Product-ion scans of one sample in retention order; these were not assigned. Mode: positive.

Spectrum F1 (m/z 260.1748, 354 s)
175.0626 100
176.0747 17
186.0569 23
188.0706 47
200.1281 19
258.1483 54

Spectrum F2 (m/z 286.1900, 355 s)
103.0551 8
107.0926 8
128.0466 7
146.0627 22
147.0699 17
155.0734 8
161.0511 8
172.0723 9
174.0526 8
175.0641 48
175.1544 8
184.0786 12
186.0582 100
187.0636 9
188.0750 30
200.0760 27
202.0952 12
284.3536 9

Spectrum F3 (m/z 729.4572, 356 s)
169.0506 15
239.1574 19
315.1053 63
349.0746 12
351.2691 9
419.2210 10
437.3189 100
438.3237 27
469.2424 9
474.3648 9
519.3115 10
531.2894 27
534.2104 11
583.3771 17
584.3688 9
685.0610 9
685.4787 9
686.4519 9

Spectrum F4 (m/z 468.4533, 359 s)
85.0629 9
95.0823 10
102.0932 8
174.0930 11
206.0871 8
223.0860 6
267.1274 8
311.2964 54
312.2932 25
324.1585 6
324.2504 8
328.3187 9
329.3234 11
368.3500 100
369.3557 9
370.3423 5
466.4105 6

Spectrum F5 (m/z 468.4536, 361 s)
99.1206 10
102.0914 18
111.1202 12
146.0183 10
197.1371 8
213.0440 5
311.2948 65
312.3037 23
313.2617 8
328.3237 22
351.8665 12
368.3533 100
369.3570 23
395.3748 8
412.3716 5
448.2745 5

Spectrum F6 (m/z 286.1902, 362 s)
120.0472 7
146.0601 11
147.0677 6
158.0561 7
159.0754 7
162.0637 6
163.0714 6
174.0594 6
175.0658 28
177.0490 7
184.0802 8
186.0564 100
187.0628 12
188.0742 25
189.0796 6
200.0743 9
202.0887 6
222.1446 6

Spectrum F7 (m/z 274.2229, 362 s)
98.9810 19
102.0418 23
159.0673 21
172.0722 25
186.0659 18
187.0496 24
199.0928 26
217.0631 20
226.0758 15
228.1313 22
229.1529 23
230.1503 18
244.1529 17
258.1880 60
259.1994 69
260.1935 47
272.2046 100

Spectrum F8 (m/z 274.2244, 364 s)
143.0833 25
149.1464 19
159.0753 20
174.0930 28
175.0615 74
188.0796 17
228.1023 26
244.1727 38
245.1797 49
258.1862 100
259.1900 14
260.1986 23
272.2031 59

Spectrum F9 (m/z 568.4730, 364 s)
95.0885 7
129.9868 8
174.0425 10
200.1734 6
225.1517 8
250.1951 8
258.1412 9
311.3021 50
332.1134 9
368.3496 100
369.3611 17
371.1920 18
408.3410 10
423.3018 10
566.4049 7

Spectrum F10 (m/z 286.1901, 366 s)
130.0687 7
132.0807 9
146.0607 17
147.0599 6
156.0750 10
160.0817 7
174.0593 8
175.0636 100
176.0724 16
186.0587 70
187.0620 13
188.0761 22
189.0776 12
190.0866 8
200.0758 8
201.0672 6
202.0919 14
225.1853 6

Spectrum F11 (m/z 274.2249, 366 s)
147.0599 12
159.0638 12
160.0979 8
172.0805 8
175.0636 39
202.1350 11
204.1609 17
218.1537 12
230.1592 15
232.1827 12
243.1678 10
244.1627 11
246.1887 9
258.1888 100
259.1941 32
260.1947 21
271.2791 12
272.2002 18

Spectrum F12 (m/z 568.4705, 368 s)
123.1185 13
164.1803 10
211.0857 11
215.1238 12
216.1159 12
269.0479 10
288.1955 14
311.3006 36
314.1277 8
316.1758 11
355.3666 12
368.3545 100
369.3537 26
370.3605 10
394.3492 9
419.2212 8
452.2240 10
559.0204 10

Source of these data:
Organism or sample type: Pseudomonas aeruginosa
MS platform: microTOF LC
Preparation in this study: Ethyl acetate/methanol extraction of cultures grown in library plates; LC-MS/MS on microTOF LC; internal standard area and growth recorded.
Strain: PA14
Genotype: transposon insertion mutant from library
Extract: ethyl acetate/methanol
Study: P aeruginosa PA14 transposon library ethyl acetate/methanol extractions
